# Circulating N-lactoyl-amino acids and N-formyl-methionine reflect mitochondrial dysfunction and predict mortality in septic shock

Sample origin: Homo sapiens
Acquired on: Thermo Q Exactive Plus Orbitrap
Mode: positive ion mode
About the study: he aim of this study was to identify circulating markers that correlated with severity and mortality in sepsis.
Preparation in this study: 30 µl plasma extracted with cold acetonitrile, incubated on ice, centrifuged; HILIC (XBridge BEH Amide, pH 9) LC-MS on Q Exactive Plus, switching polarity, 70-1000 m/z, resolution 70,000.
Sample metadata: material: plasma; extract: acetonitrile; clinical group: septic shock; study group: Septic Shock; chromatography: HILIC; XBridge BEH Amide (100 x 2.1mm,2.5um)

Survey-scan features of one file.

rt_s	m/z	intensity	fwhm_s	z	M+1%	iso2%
614	75.055	5.6e5	299	-	-	-
622	128.954	5.9e5	8	-	-	-
628	156.077	7.9e5	9	-	-	-
628	128.954	6.1e5	6	-	-	-
628	154.061	4.3e4	291	-	-	-
636	128.954	6.2e5	25	-	-	-
649	257.074	6.3e4	110	-	-	-
650	340.884	7.3e4	186	-	-	-
653	156.077	6.1e5	5	-	-	-
663	142.948	9.0e5	196	-	-	-
663	156.077	6.7e5	13	-	-	-
663	220.926	3.6e5	240	-	-	-
665	236.899	6.0e4	198	-	-	-
676	156.077	6.0e5	17	-	-	-
682	128.954	4.9e5	7	-	-	-
682	114.066	2.4e5	25	1	5	-
682	300.892	1.4e5	179	-	-	-
682	298.903	6.6e4	281	-	-	-
710	88.076	5.1e5	5	-	-	-
710	240.990	4.7e4	193	-	-	-
712	156.077	5.0e5	26	-	-	-
722	114.066	2.4e5	12	-	-	-
723	75.055	5.2e5	69	-	-	-
725	241.070	4.8e4	9	-	-	-
735	188.176	5.5e4	50	-	-	-
736	156.077	4.1e5	10	-	-	-
736	114.066	2.4e5	7	-	-	-
744	114.066	2.5e5	9	-	-	-
751	114.066	2.4e5	17	-	-	-
751	315.095	5.0e4	91	-	-	-
764	215.016	3.2e5	148	-	-	-
764	214.032	2.2e5	157	-	-	-
778	168.096	8.1e4	500	-	-	-
784	114.066	2.1e5	5	-	-	-
784	209.073	4.5e4	96	-	-	-
786	118.050	1.6e5	154	-	-	-
786	203.053	1.0e5	102	-	-	-
787	119.086	1.9e5	157	-	-	-
787	162.076	1.7e5	507	1	7	-
787	288.196	5.3e4	122	-	-	-
787	186.107	4.6e4	135	-	-	-
789	156.077	3.3e5	90	-	-	-
797	114.066	2.2e5	14	-	-	-
798	144.066	8.5e4	383	-	-	-
803	88.039	5.2e4	123	-	-	-
807	103.050	5.3e4	174	-	-	-
807	239.106	5.1e4	174	-	-	-
807	137.133	4.7e4	97	-	-	-
807	85.029	4.2e4	117	-	-	-
808	254.939	5.4e4	170	-	-	-
808	210.061	4.4e4	91	-	-	-
814	176.962	3.0e5	123	-	-	-
814	276.921	8.9e4	183	-	-	-
814	230.990	5.6e4	117	-	-	-
815	198.944	3.1e5	115	-	-	-
815	214.090	2.9e5	114	1	12	7
815	135.081	2.1e5	153	-	-	-
815	126.055	1.1e5	180	-	-	-
815	122.060	5.2e4	128	-	-	-
818	106.069	6.4e4	160	-	-	-
818	190.108	4.4e4	205	-	-	-
819	114.066	2.3e5	20	1	6	-
819	180.087	1.2e5	252	-	-	-
819	90.055	1.1e5	210	-	-	-
819	290.906	8.3e4	76	-	-	-
819	100.039	8.1e4	374	-	-	-
819	188.092	5.2e4	380	-	-	-
819	132.075	4.8e4	138	-	-	-
822	81.070	4.2e4	107	-	-	-
832	113.060	4.4e4	101	-	-	-
833	254.975	3.9e5	79	-	-	-
833	114.066	2.3e5	8	-	-	-
833	224.965	1.3e5	70	-	-	-
833	168.998	1.1e5	64	-	-	-
833	124.039	6.9e4	199	-	-	-
833	108.045	5.7e4	144	-	-	-
833	286.968	4.9e4	81	-	-	-
833	279.030	4.6e4	97	-	-	-
833	145.050	4.4e4	94	-	-	-
833	99.044	4.1e4	109	-	-	-
839	114.066	2.0e5	5	-	-	-
839	157.975	4.1e4	89	-	-	-
843	161.024	6.0e5	67	-	-	-
843	240.000	1.5e5	72	-	-	-
843	274.932	1.4e5	76	-	-	-
843	261.088	4.3e4	97	-	-	-
844	174.973	1.3e5	62	-	-	-
844	209.990	1.1e5	76	-	-	-
844	210.988	8.0e4	71	-	-	-
844	316.979	6.4e4	84	-	-	-
844	220.991	4.6e4	68	-	-	-
844	143.070	4.1e4	102	-	-	-
845	96.995	7.0e4	72	-	-	-
845	100.051	5.7e4	174	-	-	-
845	256.973	5.1e4	73	-	-	-
845	101.060	4.9e4	144	-	-	-
845	121.032	4.0e4	80	-	-	-
847	199.009	2.0e5	72	-	-	-
847	318.939	1.6e5	33	1	16	11
847	317.172	9.1e4	10	1	22	-
847	501.199	7.2e4	120	1	26	-
847	333.146	4.6e4	9	-	-	-
847	312.987	4.0e4	27	-	-	-
848	295.191	1.5e5	7	-	-	-
848	313.983	1.5e5	31	-	-	-
848	88.058	1.3e5	117	-	-	-
848	167.037	9.8e4	47	-	-	-
848	528.199	5.1e4	74	-	-	-
848	219.069	4.3e4	22	-	-	-
848	317.943	4.1e4	38	-	-	-
849	191.074	3.7e5	30	1	8	4
849	259.061	1.2e5	62	-	-	-
850	229.051	7.4e5	23	1	6	3
850	231.066	5.7e5	31	1	6	4
850	194.118	4.0e5	16	1	11	-
850	189.058	3.9e5	25	1	7	-
850	165.022	1.8e5	25	-	-	-
850	245.024	8.5e4	31	-	-	-
850	247.040	8.3e4	56	-	-	-
850	134.118	7.0e4	22	-	-	-
850	338.163	4.2e4	30	-	-	-
852	202.108	5.3e4	34	-	-	-
852	127.075	4.5e4	119	-	-	-
852	265.027	4.4e4	12	-	-	-
853	185.081	9.7e4	14	-	-	-
853	197.989	7.4e4	42	-	-	-
854	172.133	1.8e5	10	-	-	-
854	217.107	9.5e4	17	-	-	-
854	108.056	8.5e4	16	-	-	-
854	288.004	7.7e4	48	-	-	-
854	223.064	7.6e4	14	-	-	-
854	109.101	6.6e4	14	-	-	-
854	192.088	6.2e4	23	-	-	-
854	186.149	6.2e4	9	-	-	-
854	241.070	5.4e4	10	-	-	-
854	155.107	4.5e4	14	-	-	-
854	161.081	4.2e4	85	-	-	-
856	122.071	2.1e5	16	-	-	-
856	316.189	2.0e5	6	-	-	-
856	200.165	9.6e4	6	-	-	-
856	220.133	7.4e4	6	-	-	-
856	339.264	6.3e4	5	-	-	-
856	332.162	5.5e4	6	-	-	-
856	159.067	4.7e4	14	-	-	-
857	214.180	1.4e5	6	-	-	-
857	327.008	1.3e5	8	-	-	-
857	329.005	1.2e5	8	-	-	-
857	149.082	7.8e4	17	-	-	-
857	294.207	7.0e4	6	-	-	-
857	135.067	5.8e4	19	-	-	-
857	163.075	5.4e4	10	-	-	-
857	95.086	5.0e4	18	-	-	-
857	98.984	4.5e4	9	-	-	-
857	227.176	4.5e4	12	-	-	-
857	354.285	4.2e4	5	-	-	-
858	228.196	3.8e5	6	1	14	-
858	279.159	2.9e5	8	1	15	-
858	120.056	2.7e5	16	-	-	-
858	415.212	1.6e5	8	1	22	-
858	432.238	1.2e5	6	1	22	-
858	174.078	1.1e5	12	-	-	-
858	128.107	9.7e4	45	-	-	-
858	399.251	7.9e4	6	-	-	-
858	173.082	7.2e4	13	-	-	-
858	473.265	6.8e4	6	-	-	-
858	158.154	6.7e4	9	-	-	-
858	137.071	6.7e4	22	-	-	-
858	143.118	6.4e4	13	-	-	-
858	136.076	5.9e4	238	-	-	-
858	199.169	5.8e4	10	-	-	-
858	199.002	5.4e4	152	-	-	-
858	136.087	5.2e4	16	-	-	-
858	304.248	4.4e4	21	-	-	-
858	148.087	4.3e4	17	-	-	-
858	163.098	3.9e4	14	-	-	-
860	149.024	5.2e5	10	1	8	-
860	313.144	5.0e5	10	1	22	-
860	91.054	2.0e5	12	-	-	-
860	205.086	1.4e5	9	-	-	-
860	262.238	1.3e5	8	-	-	-
860	288.254	1.1e5	9	-	-	-
860	258.243	7.1e4	8	-	-	-
860	179.118	5.6e4	9	-	-	-
860	96.056	5.5e4	23	-	-	-
860	111.067	4.2e4	26	-	-	-
861	290.269	8.1e5	8	1	16	-
861	134.071	1.3e5	16	-	-	-
862	256.264	1.8e5	8	1	16	-
862	282.279	1.5e5	8	-	-	-
862	297.022	9.1e4	64	-	-	-
862	318.300	7.8e4	9	-	-	-
862	353.266	7.4e4	8	-	-	-
862	217.083	4.6e4	16	-	-	-
863	110.071	2.7e5	23	1	7	-
863	381.298	5.6e4	9	-	-	-
865	125.107	1.6e5	9	-	-	-
866	278.903	5.2e4	88	-	-	-
867	263.038	1.8e5	52	-	-	-
867	261.077	1.4e5	68	-	-	-
867	142.123	1.1e5	19	-	-	-
867	172.170	9.7e4	6	-	-	-
867	457.161	7.4e4	66	1	22	-
867	156.138	5.2e4	14	-	-	-
867	230.248	4.5e4	6	-	-	-
867	302.940	4.2e4	57	-	-	-
867	282.048	4.1e4	56	-	-	-
869	122.097	7.1e5	8	1	8	-
869	281.049	4.7e5	51	-	-	-
869	359.125	4.0e5	69	-	-	-
869	263.056	2.6e5	93	-	-	-
869	289.072	1.9e5	73	-	-	-
869	258.279	8.7e4	9	-	-	-
869	277.072	5.9e4	66	-	-	-
869	335.653	5.1e4	35	-	-	-
869	291.087	4.5e4	71	-	-	-
869	336.154	4.4e4	50	-	-	-
869	242.973	4.2e4	58	-	-	-
871	274.274	1.9e5	5	-	-	-
871	303.087	5.2e4	70	-	-	-
871	279.012	4.2e4	62	-	-	-
872	246.243	2.6e5	5	1	17	-
874	430.162	1.8e5	125	-	-	-
874	339.038	1.0e5	45	-	-	-
875	218.212	6.1e4	5	-	-	-
876	139.123	1.1e5	8	-	-	-
879	216.099	5.1e4	12	-	-	-
880	317.056	2.7e5	49	-	-	-
880	224.095	1.7e5	57	-	-	-
880	223.045	1.2e5	53	-	-	-
880	396.916	1.0e5	47	1	26	16
880	346.311	9.2e4	6	-	-	-
880	391.961	8.8e4	51	1	23	-
880	315.068	8.1e4	34	-	-	-
880	360.128	5.7e4	71	-	-	-
880	219.175	4.9e4	6	-	-	-
880	337.049	4.2e4	32	-	-	-
882	88.076	8.2e5	47	-	-	-
882	304.300	1.2e5	8	1	24	-
882	348.326	1.0e5	6	-	-	-
882	332.331	4.3e4	10	-	-	-
883	242.284	4.6e4	5	-	-	-
884	230.248	3.7e5	8	1	14	-
884	270.279	5.1e4	6	-	-	-
887	97.076	9.1e4	32	-	-	-
888	202.217	1.3e5	6	-	-	-
888	174.185	4.0e4	9	-	-	-
891	375.098	8.3e4	69	-	-	-
892	247.637	1.7e5	40	-	-	-
894	191.154	1.6e5	17	1	11	-
896	165.139	8.2e4	10	-	-	-
896	248.139	5.8e4	39	-	-	-
897	88.076	1.0e6	16	-	-	-
901	177.139	2.0e5	12	1	12	-
902	137.107	3.0e5	12	1	9	-
902	120.081	2.2e5	12	1	8	-
905	114.092	5.1e5	182	-	-	-
907	136.112	5.0e4	8	-	-	-
